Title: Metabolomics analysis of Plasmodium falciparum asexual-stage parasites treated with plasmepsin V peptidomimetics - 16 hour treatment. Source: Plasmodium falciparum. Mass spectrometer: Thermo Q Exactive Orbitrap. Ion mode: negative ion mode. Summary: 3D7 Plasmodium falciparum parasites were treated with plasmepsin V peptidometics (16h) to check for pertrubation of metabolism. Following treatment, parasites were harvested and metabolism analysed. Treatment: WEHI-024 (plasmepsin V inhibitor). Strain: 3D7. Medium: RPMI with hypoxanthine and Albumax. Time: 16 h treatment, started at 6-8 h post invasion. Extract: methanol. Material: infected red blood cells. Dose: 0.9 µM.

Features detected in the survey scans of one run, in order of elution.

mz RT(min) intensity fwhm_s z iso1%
222.885 13.31 1.0e5 25 - -
382.818 13.31 7.0e4 20 - -
244.167 13.31 6.3e4 15 - -
260.880 13.32 3.1e5 25 - -
200.942 13.32 2.1e5 34 - -
182.931 13.32 1.7e5 38 - -
156.952 13.32 1.2e5 32 - -
404.827 13.32 7.0e4 19 - -
338.845 13.32 5.8e4 19 - -
172.917 13.34 2.4e5 34 - -
139.040 13.34 1.0e5 16 - -
304.871 13.34 8.9e4 21 - -
266.011 13.34 8.7e4 32 - -
464.763 13.34 5.6e4 18 - -
175.073 13.35 1.6e5 17 1 8
228.099 13.35 1.2e5 13 - -
245.078 13.35 8.5e4 14 - -
376.801 13.35 5.3e4 18 - -
253.093 13.37 2.4e5 14 1 9
342.826 13.37 1.6e5 20 - -
143.035 13.37 8.8e4 28 - -
442.775 13.37 7.2e4 19 - -
254.862 13.39 1.2e5 24 - -
368.038 13.40 1.3e5 14 1 12
134.047 13.40 6.7e4 15 - -
405.994 13.40 5.6e4 13 - -
282.888 13.40 5.3e4 23 - -
166.023 13.42 1.8e5 84 - -
216.916 13.42 7.9e4 34 - -
420.801 13.42 7.1e4 19 - -
276.854 13.44 1.7e5 21 - -
358.800 13.44 8.1e4 22 - -
384.012 13.45 2.0e5 13 - -
236.861 13.47 3.5e5 27 - -
318.077 13.47 2.7e5 17 1 17
320.844 13.49 1.2e5 19 - -
121.030 13.50 2.9e5 89 - -
123.902 13.50 2.5e5 193 - -
125.900 13.50 1.4e5 120 - -
248.033 13.52 1.6e5 15 1 8
